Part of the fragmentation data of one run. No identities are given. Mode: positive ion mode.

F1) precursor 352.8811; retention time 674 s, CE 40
98.9840 12
158.9606 44
176.9712 100

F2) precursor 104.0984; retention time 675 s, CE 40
58.0654 10
60.0809 100

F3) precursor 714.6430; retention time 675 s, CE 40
643.7643 60
654.0560 98
654.1610 100
710.8129 67

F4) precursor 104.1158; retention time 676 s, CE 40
58.0650 8
60.0809 100

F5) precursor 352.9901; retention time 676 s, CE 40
98.9841 16
158.9606 55
176.9711 100

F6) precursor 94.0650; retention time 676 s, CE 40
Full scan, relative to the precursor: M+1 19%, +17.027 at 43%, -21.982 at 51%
57.5844 2
59.3766 1
63.8037 2
64.0747 2
83.3739 2
88.0373 2
94.0651 100

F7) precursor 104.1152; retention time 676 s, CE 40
58.0653 11
60.0809 100

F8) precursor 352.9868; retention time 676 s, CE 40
98.9841 15
158.9605 51
176.9710 100

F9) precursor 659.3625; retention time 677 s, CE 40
630.8065 53
653.2081 91
653.8504 91
654.2577 100

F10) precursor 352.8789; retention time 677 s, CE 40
98.9840 20
158.9606 67
176.9711 100

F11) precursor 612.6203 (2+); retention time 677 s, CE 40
86.0965 81
125.0944 39
129.1020 100
217.1399 55
234.2359 53
707.0529 44
707.6552 47

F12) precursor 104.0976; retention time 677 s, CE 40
58.0653 10
60.0809 100

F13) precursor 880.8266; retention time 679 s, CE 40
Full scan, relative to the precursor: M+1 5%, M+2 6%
98.9841 8
158.9606 22
176.9711 100
352.9348 56

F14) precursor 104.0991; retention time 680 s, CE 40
58.0654 8
60.0809 100

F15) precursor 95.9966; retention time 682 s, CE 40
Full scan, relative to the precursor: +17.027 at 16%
79.0546 91
81.0573 100

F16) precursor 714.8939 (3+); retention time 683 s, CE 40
226.9867 35
227.0142 100
281.0669 23
304.2779 77
395.1133 23
438.1178 25
538.1015 28
694.3839 32
725.9254 47
726.3998 64
726.6259 52
876.3239 28

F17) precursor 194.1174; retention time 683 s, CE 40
72.0807 2
98.9840 17
158.9606 52
176.9711 100

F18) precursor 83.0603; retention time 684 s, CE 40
55.0543 27
69.5210 5
83.0603 100

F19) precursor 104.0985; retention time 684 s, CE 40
58.0654 8
60.0809 100

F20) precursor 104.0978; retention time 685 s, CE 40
58.0653 11
60.0809 100

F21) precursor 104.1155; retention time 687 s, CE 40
58.0654 9
60.0809 100

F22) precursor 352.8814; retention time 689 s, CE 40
98.9840 15
158.9606 54
176.9711 100

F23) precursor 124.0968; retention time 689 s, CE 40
83.0604 100
107.0605 25

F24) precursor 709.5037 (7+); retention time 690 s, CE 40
655.5415 28
655.7472 63
655.9492 100
656.1447 67
661.3364 26
694.7853 27
707.4980 69
707.6343 51
800.8976 32
810.2484 45
810.4120 41
810.5815 59
810.7494 67
810.9126 39
811.0760 51
818.8304 33
830.9034 72
831.3971 38
2241.1628 32
2330.2969 33
3045.3184 41
3089.7607 31
3981.3616 27

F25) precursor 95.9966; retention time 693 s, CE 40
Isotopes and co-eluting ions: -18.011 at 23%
80.9076 62
81.0571 100
86.9511 70

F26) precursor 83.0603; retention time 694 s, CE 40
50.6337 5
52.4255 6
54.6138 5
55.0544 41
83.0602 100

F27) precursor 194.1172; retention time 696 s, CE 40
72.0809 3
98.9840 14
158.9606 52
176.9711 100

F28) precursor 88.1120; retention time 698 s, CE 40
60.0445 100
70.0651 94
88.1120 14

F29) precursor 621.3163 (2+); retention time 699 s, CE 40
102.0547 44
106.0498 64
129.1021 100
147.7581 32
232.4734 47
281.9625 37
351.3641 40
396.6781 30
655.5450 35
844.6365 38

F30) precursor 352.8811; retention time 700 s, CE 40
98.9840 15
158.9605 50
176.9711 100

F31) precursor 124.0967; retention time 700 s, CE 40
83.0602 100
107.0599 22

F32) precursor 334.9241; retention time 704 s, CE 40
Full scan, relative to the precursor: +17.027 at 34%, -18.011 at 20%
98.9841 15
158.9607 43
176.9710 100
334.9233 13

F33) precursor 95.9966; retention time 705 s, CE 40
67.0295 92
68.0752 100

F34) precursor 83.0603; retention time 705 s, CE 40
55.0544 33
64.8498 5
78.6539 5
83.0603 100

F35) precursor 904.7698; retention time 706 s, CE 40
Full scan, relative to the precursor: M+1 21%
98.9843 11
158.9606 31
176.9711 87
218.9279 3
278.9005 2
358.8809 6
376.8917 38
394.8915 22
412.9039 3
552.8466 100

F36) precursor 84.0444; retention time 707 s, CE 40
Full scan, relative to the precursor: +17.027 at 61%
56.0495 22
84.0443 100

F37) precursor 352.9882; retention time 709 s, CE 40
98.9841 16
158.9606 52
176.9712 100

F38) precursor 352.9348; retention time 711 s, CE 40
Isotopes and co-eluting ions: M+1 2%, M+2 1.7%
98.9841 15
158.9606 53
176.9711 100

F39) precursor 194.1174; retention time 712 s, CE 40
72.0807 3
98.9840 17
158.9606 54
176.9711 100

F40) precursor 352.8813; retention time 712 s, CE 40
98.9841 15
158.9606 49
176.9712 100

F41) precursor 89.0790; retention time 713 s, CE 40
53.0687 5
71.0684 9
72.0443 67
72.0809 5
89.0788 100

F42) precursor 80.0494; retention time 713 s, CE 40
53.0388 1
80.0493 100

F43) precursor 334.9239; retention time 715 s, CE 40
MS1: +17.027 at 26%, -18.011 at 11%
98.9841 16
158.9606 40
176.9710 100
304.2995 3
334.9242 10

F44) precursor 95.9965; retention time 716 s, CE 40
68.0495 100

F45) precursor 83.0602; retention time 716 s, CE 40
55.0544 35
81.0884 6
83.0602 100

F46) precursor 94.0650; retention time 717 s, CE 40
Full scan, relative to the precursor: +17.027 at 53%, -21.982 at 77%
51.8891 1
64.1230 2
70.6607 2
74.4129 1
78.2259 2
94.0650 100

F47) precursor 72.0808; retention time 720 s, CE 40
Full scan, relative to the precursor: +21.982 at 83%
55.0543 4
72.0807 100

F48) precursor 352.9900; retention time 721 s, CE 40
98.9840 15
158.9605 48
176.9711 100

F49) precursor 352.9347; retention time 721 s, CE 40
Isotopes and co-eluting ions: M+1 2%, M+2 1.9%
98.9840 12
158.9606 39
176.9711 100

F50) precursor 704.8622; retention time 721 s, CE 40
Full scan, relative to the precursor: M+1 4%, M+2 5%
98.9841 10
158.9607 30
176.9711 100
352.9349 47

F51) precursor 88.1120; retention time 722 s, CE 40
60.0445 100
70.0651 80
88.1121 19

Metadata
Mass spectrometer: Thermo Q Exactive HF-X Orbitrap
Run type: pooled QC
Method: data-dependent MS/MS, positive mode
This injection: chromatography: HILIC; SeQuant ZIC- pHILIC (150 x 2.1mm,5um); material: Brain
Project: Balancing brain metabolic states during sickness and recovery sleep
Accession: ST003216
